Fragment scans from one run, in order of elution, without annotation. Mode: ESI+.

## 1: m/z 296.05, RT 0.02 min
idx,m/z,intensidad
1,250.989,100
2,269.036,64
3,184.020,24
4,240.083,16
5,241.988,8
6,223.977,7
7,88.077,4
8,251.185,3

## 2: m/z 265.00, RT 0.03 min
idx,m/z,intensidad
1,241.988,100
2,223.978,43
3,256.004,30

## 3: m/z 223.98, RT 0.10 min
idx,m/z,intensidad
1,149.024,100
2,177.055,48
3,150.028,10
4,213.797,9
5,200.196,9
6,223.977,8
7,147.012,7
8,125.894,7
9,141.977,7
10,178.058,7
11,123.118,7
12,83.877,7
13,54.057,6

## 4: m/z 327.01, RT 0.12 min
idx,m/z,intensidad
1,98.985,100
2,174.993,56
3,251.001,23
4,327.009,4

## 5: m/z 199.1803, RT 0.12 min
idx,m/z,intensidad
1,74.097,100
2,199.181,97
3,100.076,36
4,111.118,16
5,69.071,11
6,175.986,7
7,182.154,3

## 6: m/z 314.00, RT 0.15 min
idx,m/z,intensidad
1,91.055,100
2,272.971,69
3,149.024,52
4,92.058,11
5,150.027,8
6,205.086,4

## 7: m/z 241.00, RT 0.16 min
idx,m/z,intensidad
1,241.004,100
2,213.993,16
3,223.977,15
4,232.003,12
5,195.123,9
6,89.061,2
7,209.060,2
8,112.893,1

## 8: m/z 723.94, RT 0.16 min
idx,m/z,intensidad
1,473.959,100
2,464.959,56
3,696.930,24
4,473.896,5
5,446.948,5
6,530.949,4
7,171.985,3
8,89.909,3
9,59.924,3

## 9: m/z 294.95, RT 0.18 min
idx,m/z,intensidad
1,294.953,100
2,250.989,71
3,269.035,36
4,157.050,20
5,184.020,19
6,240.083,16
7,203.092,6
8,59.050,5
9,223.978,4
10,52.986,3

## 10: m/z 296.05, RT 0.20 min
idx,m/z,intensidad
1,250.989,100
2,269.036,56
3,184.020,41
4,240.083,22
5,223.978,11
6,88.077,6
7,250.964,5
8,241.988,5
9,87.045,3
10,167.823,3

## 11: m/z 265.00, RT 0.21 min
idx,m/z,intensidad
1,241.988,100
2,223.978,42
3,256.004,30

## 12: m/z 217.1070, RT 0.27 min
idx,m/z,intensidad
1,217.107,100
2,173.082,51
3,155.071,32
4,111.045,15
5,129.055,10
6,199.097,3
7,89.061,3
8,201.113,2
9,101.060,2
10,130.032,2
11,156.075,2
12,87.879,2

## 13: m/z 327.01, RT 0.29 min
idx,m/z,intensidad
1,98.985,100
2,174.993,57
3,251.001,19
4,327.008,3

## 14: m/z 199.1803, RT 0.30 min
idx,m/z,intensidad
1,74.097,100
2,199.181,96
3,100.077,37
4,111.117,17
5,69.071,13
6,175.986,7
7,182.155,3

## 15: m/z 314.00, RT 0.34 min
idx,m/z,intensidad
1,91.055,100
2,272.971,69
3,149.024,63
4,92.058,11
5,150.028,5
6,205.087,4

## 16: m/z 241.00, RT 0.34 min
idx,m/z,intensidad
1,213.993,100
2,232.004,61
3,223.978,45
4,209.061,13
5,195.124,6
6,64.903,5
7,76.943,5

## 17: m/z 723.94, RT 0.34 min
idx,m/z,intensidad
1,473.960,100
2,464.959,53
3,696.928,25
4,465.952,6
5,446.948,5
6,509.305,4
7,473.897,4

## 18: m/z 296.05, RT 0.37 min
idx,m/z,intensidad
1,184.020,100
2,250.988,87
3,240.083,58
4,269.035,49
5,88.076,24
6,251.743,6
7,198.987,6
8,59.050,5
9,282.844,5
10,135.103,5
11,58.010,5
12,76.002,4

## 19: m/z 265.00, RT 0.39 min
idx,m/z,intensidad
1,241.988,100
2,223.978,46
3,256.004,33

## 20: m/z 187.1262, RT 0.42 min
idx,m/z,intensidad
1,187.127,100
2,88.022,87
3,104.993,31
4,83.086,12
5,105.049,4

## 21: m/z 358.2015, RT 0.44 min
idx,m/z,intensidad
1,191.107,100
2,358.202,46
3,161.097,15
4,192.111,7

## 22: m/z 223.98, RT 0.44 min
idx,m/z,intensidad
1,149.024,100
2,177.055,67
3,223.978,13
4,150.027,9
5,196.966,8
6,212.859,8

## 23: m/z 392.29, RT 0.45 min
idx,m/z,intensidad
1,149.024,100
2,167.034,28
3,71.087,22
4,150.027,16
5,57.071,10
6,141.114,7
7,279.159,6
8,168.038,6
9,113.133,3
10,142.118,3

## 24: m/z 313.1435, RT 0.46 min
idx,m/z,intensidad
1,91.055,100
2,149.024,54
3,272.971,34
4,205.087,4

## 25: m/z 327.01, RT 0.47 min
idx,m/z,intensidad
1,98.985,100
2,174.993,59
3,251.001,21
4,327.009,4

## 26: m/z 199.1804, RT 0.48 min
idx,m/z,intensidad
1,199.181,100
2,74.097,96
3,100.077,33
4,111.118,16
5,69.071,16
6,182.154,8
7,175.986,7

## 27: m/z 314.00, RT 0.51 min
idx,m/z,intensidad
1,91.055,100
2,272.971,69
3,149.024,51
4,92.058,11
5,150.027,7
6,205.087,5

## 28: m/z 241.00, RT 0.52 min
idx,m/z,intensidad
1,213.993,100
2,223.977,71
3,232.004,66
4,209.061,10
5,89.061,8
6,212.821,7
7,77.928,7

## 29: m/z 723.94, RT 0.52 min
idx,m/z,intensidad
1,473.959,100
2,464.959,60
3,696.927,29
4,446.947,4
5,687.929,3
6,589.493,3

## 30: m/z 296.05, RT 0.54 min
idx,m/z,intensidad
1,184.020,100
2,240.082,58
3,250.988,49
4,269.035,27
5,88.077,19
6,289.104,5
7,245.005,5
8,52.982,4

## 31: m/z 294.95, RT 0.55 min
idx,m/z,intensidad
1,294.953,100
2,157.050,18
3,184.020,18
4,250.989,11
5,203.092,10
6,240.082,4
7,59.050,4
8,171.139,3
9,257.742,3
10,58.974,3
11,111.027,3
12,53.896,2

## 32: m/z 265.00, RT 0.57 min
idx,m/z,intensidad
1,241.988,100
2,223.978,39
3,256.004,30

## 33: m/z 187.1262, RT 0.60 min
idx,m/z,intensidad
1,187.127,100
2,88.022,88
3,104.993,33
4,83.087,12
5,142.069,4

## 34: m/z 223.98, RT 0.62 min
idx,m/z,intensidad
1,149.024,100
2,177.056,57
3,150.027,13
4,89.060,8
5,163.074,8
6,59.050,7
7,212.856,7
8,113.991,6
9,161.828,6
10,99.980,6
11,59.081,6
12,60.026,5
13,81.874,5

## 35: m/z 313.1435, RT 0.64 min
idx,m/z,intensidad
1,91.055,100
2,149.024,52
3,272.971,30
4,92.058,4
5,205.086,4

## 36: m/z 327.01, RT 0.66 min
idx,m/z,intensidad
1,98.985,100
2,174.993,54
3,251.001,19

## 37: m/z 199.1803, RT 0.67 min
idx,m/z,intensidad
1,74.097,100
2,199.181,95
3,100.077,31
4,111.118,14
5,69.071,8
6,175.986,7

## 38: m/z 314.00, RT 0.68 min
idx,m/z,intensidad
1,91.055,100
2,272.971,69
3,149.024,51
4,92.059,12
5,150.027,7
6,205.087,4

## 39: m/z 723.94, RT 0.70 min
idx,m/z,intensidad
1,473.959,100
2,464.959,69
3,696.930,31
4,465.956,11
5,359.235,4
6,250.990,3

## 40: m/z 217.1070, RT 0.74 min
idx,m/z,intensidad
1,217.107,100
2,173.082,40
3,155.071,31
4,111.045,19
5,129.055,9
6,199.097,8
7,89.061,7
8,101.060,3
9,147.066,3
10,74.098,2
11,130.033,2

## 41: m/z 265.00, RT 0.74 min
idx,m/z,intensidad
1,241.988,100
2,223.978,39
3,256.004,32

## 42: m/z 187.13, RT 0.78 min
idx,m/z,intensidad
1,187.127,100
2,88.022,82
3,104.993,33
4,83.087,9

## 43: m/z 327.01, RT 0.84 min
idx,m/z,intensidad
1,98.985,100
2,174.993,53
3,251.001,19

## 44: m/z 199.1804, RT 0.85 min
idx,m/z,intensidad
1,74.097,100
2,199.181,86
3,100.076,30
4,111.118,11
5,69.071,9
6,182.154,5
7,83.086,5

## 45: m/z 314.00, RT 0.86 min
idx,m/z,intensidad
1,91.055,100
2,272.971,71
3,149.024,54
4,92.058,10
5,150.027,6
6,205.087,5

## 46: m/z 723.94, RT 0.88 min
idx,m/z,intensidad
1,473.959,100
2,464.958,58
3,696.927,21
4,473.895,5
5,465.957,4
6,110.885,3

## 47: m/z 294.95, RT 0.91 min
idx,m/z,intensidad
1,294.953,100
2,157.050,13
3,184.020,12
4,203.093,5
5,250.987,4
6,240.082,4
7,101.060,3
8,269.035,3
9,249.287,3
10,223.145,3
11,59.050,3
12,288.042,3
13,112.998,2
14,102.981,2

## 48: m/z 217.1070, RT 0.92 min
idx,m/z,intensidad
1,217.106,100
2,173.081,40
3,155.071,30
4,111.045,17
5,129.055,9
6,89.060,7
7,199.097,6
8,201.113,2
9,101.061,2
10,130.033,2
11,174.085,2
12,209.948,2
13,55.056,1

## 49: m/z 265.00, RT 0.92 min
idx,m/z,intensidad
1,241.988,100
2,223.977,39
3,256.004,32

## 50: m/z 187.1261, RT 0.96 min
idx,m/z,intensidad
1,187.127,100
2,88.022,87
3,104.993,35
4,83.086,10
5,142.069,5

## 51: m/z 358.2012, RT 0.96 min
idx,m/z,intensidad
1,191.107,100
2,358.202,41
3,161.096,11
4,192.110,7
5,135.081,4

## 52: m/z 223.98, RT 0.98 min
idx,m/z,intensidad
1,149.024,100
2,177.055,48
3,150.026,9
4,103.076,6
5,171.979,6

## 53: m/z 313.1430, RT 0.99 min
idx,m/z,intensidad
1,91.055,100
2,149.024,56
3,272.970,34
4,92.058,4
5,205.086,4

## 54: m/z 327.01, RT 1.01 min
idx,m/z,intensidad
1,98.985,100
2,174.993,52
3,251.000,23
4,327.008,4

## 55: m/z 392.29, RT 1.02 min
idx,m/z,intensidad
1,149.024,100
2,167.034,29
3,71.087,24
4,150.027,18
5,57.071,11
6,279.158,5
7,141.113,5
8,113.133,4
9,168.038,3

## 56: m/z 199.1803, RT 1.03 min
idx,m/z,intensidad
1,74.097,100
2,199.181,93
3,100.076,29
4,111.117,17
5,69.071,15
6,175.986,5

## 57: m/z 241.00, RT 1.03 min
idx,m/z,intensidad
1,213.993,100
2,232.004,64
3,223.978,45
4,209.061,16
5,121.160,10
6,89.061,9
7,106.983,8
8,195.122,8
9,186.010,7
10,115.844,6

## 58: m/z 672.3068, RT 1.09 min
idx,m/z,intensidad
1,623.255,100
2,655.318,40
3,369.184,21
4,624.258,18
5,567.193,16
6,599.255,16
7,313.121,12
8,543.193,10
9,656.321,7
10,83.050,5
11,181.027,3

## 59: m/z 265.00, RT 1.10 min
idx,m/z,intensidad
1,241.988,100
2,223.977,44
3,256.004,32

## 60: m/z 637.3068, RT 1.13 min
idx,m/z,intensidad
1,637.307,100
2,581.244,81
3,525.181,34
4,393.087,16
5,337.024,14
6,582.248,11
7,469.119,7
8,57.071,4
9,526.185,4
10,147.117,3
11,239.047,3

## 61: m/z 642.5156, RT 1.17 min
idx,m/z,intensidad
1,642.517,100
2,89.060,81
3,229.217,39
4,85.102,36
5,71.086,33
6,57.071,26
7,131.107,16
8,625.492,13
9,117.092,12
10,59.050,11
11,87.045,10
12,177.113,10
13,73.066,9
14,341.306,8

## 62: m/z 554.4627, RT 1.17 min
idx,m/z,intensidad
1,89.061,100
2,554.466,89
3,537.438,35
4,71.087,31
5,85.102,30
6,229.217,27
7,131.107,27
8,287.259,25
9,57.071,25
10,59.050,15
11,87.045,14
12,257.248,13
13,117.092,10
14,73.066,7

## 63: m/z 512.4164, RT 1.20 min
idx,m/z,intensidad
1,512.418,100
2,89.061,84
3,495.391,52
4,71.087,42
5,85.102,42
6,133.086,39
7,57.071,29
8,273.243,17
9,177.113,15
10,117.092,14
11,229.217,10
12,141.164,9
13,73.066,9
14,185.190,8

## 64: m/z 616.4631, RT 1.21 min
idx,m/z,intensidad
1,616.465,100
2,89.061,66
3,133.086,48
4,85.102,26
5,71.087,23
6,599.439,20
7,177.113,19
8,57.071,16
9,273.243,7
10,117.092,6
11,141.164,6
12,87.045,6
13,229.217,6
14,221.139,5

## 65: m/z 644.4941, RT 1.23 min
idx,m/z,intensidad
1,644.496,100
2,89.061,83
3,133.086,42
4,71.087,23
5,85.102,21
6,57.071,19
7,177.113,16
8,627.470,15
9,117.092,10
10,73.066,10
11,87.045,7
12,257.248,6
13,229.217,5
14,99.118,4

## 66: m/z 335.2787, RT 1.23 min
idx,m/z,intensidad
1,89.061,100
2,195.123,77
3,335.280,62
4,133.086,57
5,85.102,47
6,71.087,44
7,57.071,29
8,177.113,15
9,151.097,11
10,107.071,8
11,83.086,6
12,99.118,5
13,141.164,5
14,196.127,5

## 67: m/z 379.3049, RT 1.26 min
idx,m/z,intensidad
1,89.061,100
2,133.086,81
3,379.306,71
4,239.150,50
5,85.102,43
6,71.087,37
7,57.071,26
8,177.113,18
9,363.312,17
10,195.123,10
11,83.086,8
12,229.217,7
13,141.164,7
14,99.118,7

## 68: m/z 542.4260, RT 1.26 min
idx,m/z,intensidad
1,542.434,100
2,89.061,86
3,199.170,80
4,133.086,71
5,525.407,37
6,85.102,36
7,71.087,28
8,57.071,27
9,177.113,26
10,117.092,9
11,371.229,9
12,99.118,8
13,87.045,7
14,221.139,6

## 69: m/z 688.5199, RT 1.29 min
idx,m/z,intensidad
1,688.522,100
2,89.061,89
3,133.086,50
4,71.087,24
5,85.102,20
6,177.113,19
7,57.071,18
8,671.496,13
9,117.092,11
10,87.045,10
11,73.066,9
12,257.248,6
13,221.139,4
14,97.102,4

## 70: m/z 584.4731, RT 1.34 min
idx,m/z,intensidad
1,584.475,100
2,89.061,89
3,71.087,32
4,85.102,32
5,229.217,31
6,567.449,26
7,133.086,22
8,57.071,21
9,177.113,13
10,131.107,12
11,73.066,9
12,117.092,9
13,59.050,8
14,87.045,6

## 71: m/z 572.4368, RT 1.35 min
idx,m/z,intensidad
1,572.439,100
2,89.061,54
3,133.086,48
4,555.412,26
5,85.102,22
6,71.087,19
7,177.113,19
8,57.071,11
9,415.255,6
10,273.243,6
11,141.164,5
12,229.217,5
13,221.139,5
14,117.092,5

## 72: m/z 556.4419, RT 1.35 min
idx,m/z,intensidad
1,556.444,100
2,89.061,95
3,133.086,47
4,539.417,32
5,85.102,24
6,71.087,24
7,57.071,22
8,177.113,21
9,73.066,9
10,117.092,9
11,229.217,9
12,87.045,7
13,257.248,7
14,540.420,5

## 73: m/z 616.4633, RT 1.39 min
idx,m/z,intensidad
1,616.465,100
2,89.061,52
3,133.086,44
4,85.102,22
5,71.087,18
6,599.439,18
7,177.113,17
8,57.071,12
9,117.092,6
10,273.243,6
11,229.217,5
12,141.164,5
13,221.139,5
14,83.086,5

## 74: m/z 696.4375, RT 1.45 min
idx,m/z,intensidad
1,89.061,100
2,696.439,88
3,133.086,73
4,177.113,26
5,679.413,22
6,87.045,14
7,131.071,6
8,221.139,5
9,175.097,4
10,680.417,4

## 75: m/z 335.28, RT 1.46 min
idx,m/z,intensidad
1,89.061,100
2,133.086,69
3,195.123,43
4,335.280,39
5,177.113,33
6,318.197,25
7,85.102,22
8,71.087,19
9,57.071,13
10,221.139,10
11,155.099,9
12,199.126,9
13,102.068,8
14,318.699,7

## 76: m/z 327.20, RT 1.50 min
idx,m/z,intensidad
1,89.061,100
2,133.086,92
3,327.203,52
4,177.113,28
5,283.176,6
6,221.139,5
7,87.045,5
8,239.150,5
9,134.090,4

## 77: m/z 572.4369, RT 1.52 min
idx,m/z,intensidad
1,572.439,100
2,89.061,58
3,133.086,47
4,555.412,25
5,85.102,21
6,71.087,20
7,177.113,17
8,57.071,12
9,117.092,6
10,229.217,5
11,141.164,5
12,273.243,5
13,415.255,5
14,83.086,5

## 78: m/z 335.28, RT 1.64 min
idx,m/z,intensidad
1,89.061,100
2,195.123,71
3,133.086,68
4,335.280,64
5,85.102,35
6,177.113,29
7,71.087,28
8,318.196,18
9,57.071,17
10,151.097,10
11,221.139,7
12,199.126,7
13,107.071,7
14,318.699,6

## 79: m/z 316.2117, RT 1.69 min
idx,m/z,intensidad
1,316.213,100
2,102.092,28
3,216.124,15
4,123.117,6
5,176.092,5
6,87.045,2
7,159.066,1
8,62.061,1
9,184.170,1
10,217.127,1
11,175.097,1
12,115.040,1
13,103.096,1

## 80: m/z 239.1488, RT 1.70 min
idx,m/z,intensidad
1,89.061,100
2,133.086,57
3,239.150,18
4,177.113,7
5,195.123,6
6,151.097,5

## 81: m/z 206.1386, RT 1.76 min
idx,m/z,intensidad
1,188.129,100
2,101.061,84
3,102.056,82
4,206.139,60
5,162.077,51
6,116.071,42
7,171.126,15
8,88.040,13
9,146.082,12
10,128.108,12
11,188.093,10
12,174.077,10
13,149.024,8
14,86.061,8

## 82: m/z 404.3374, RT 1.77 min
idx,m/z,intensidad
1,186.186,100
2,404.339,52
3,246.207,46
4,262.202,43
5,200.202,15
6,244.191,14
7,74.061,12
8,88.077,11
9,105.071,10
10,228.197,9
11,216.197,8
12,142.160,7
13,187.189,7
14,214.217,6

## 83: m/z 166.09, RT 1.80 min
idx,m/z,intensidad
1,148.076,100
2,166.087,40
3,87.045,11
4,149.080,6
5,134.097,4
6,131.071,3

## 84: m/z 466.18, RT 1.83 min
idx,m/z,intensidad
1,393.087,100
2,449.150,93
3,337.025,13
4,450.154,12
5,394.091,8
6,458.789,6
7,466.177,6
8,89.061,5
9,133.086,5

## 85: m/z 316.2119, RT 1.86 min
idx,m/z,intensidad
1,316.213,100
2,102.092,33
3,216.124,9
4,123.117,7
5,176.092,3
6,62.061,2
7,184.170,1
8,103.095,1
9,128.107,1

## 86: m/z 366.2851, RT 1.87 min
idx,m/z,intensidad
1,349.259,100
2,209.103,73
3,163.097,64
4,103.040,42
5,147.102,28
6,85.102,27
7,191.092,26
8,71.087,24
9,57.071,15
10,87.045,15
11,59.050,14
12,350.263,13
13,103.076,13
14,165.113,12

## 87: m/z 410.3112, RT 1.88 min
idx,m/z,intensidad
1,393.285,100
2,103.040,57
3,103.076,44
4,253.129,37
5,410.312,34
6,85.102,26
7,207.123,22
8,71.087,21
9,235.118,17
10,133.086,17
11,89.061,14
12,57.071,13
13,394.289,13
14,121.086,12

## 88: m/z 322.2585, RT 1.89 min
idx,m/z,intensidad
1,165.076,100
2,305.233,81
3,103.076,65
4,103.040,64
5,147.066,59
6,119.071,56
7,85.102,52
8,71.087,43
9,57.071,30
10,87.045,27
11,107.071,23
12,259.227,21
13,121.086,16
14,83.086,14

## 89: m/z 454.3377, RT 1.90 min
idx,m/z,intensidad
1,454.338,100
2,437.312,73
3,103.040,71
4,85.102,27
5,71.087,24
6,297.155,24
7,147.102,21
8,89.061,21
9,103.076,18
10,133.086,15
11,57.071,15
12,229.217,12
13,147.066,11
14,59.050,11

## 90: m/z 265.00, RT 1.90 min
idx,m/z,intensidad
1,241.988,100
2,223.978,44
3,256.004,34

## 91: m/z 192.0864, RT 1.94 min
idx,m/z,intensidad
1,102.056,100
2,132.066,23
3,192.087,19
4,174.077,4
5,103.040,4
6,146.082,3

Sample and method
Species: Avena barbata
Mass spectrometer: Q Exactive
Preparation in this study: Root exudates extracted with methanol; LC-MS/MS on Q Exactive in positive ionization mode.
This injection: material: root exudate; method: positive mode, MS/MS, Q Exactive; extract: methanol; time: 3 weeks; setting: hydroponic culture
Title: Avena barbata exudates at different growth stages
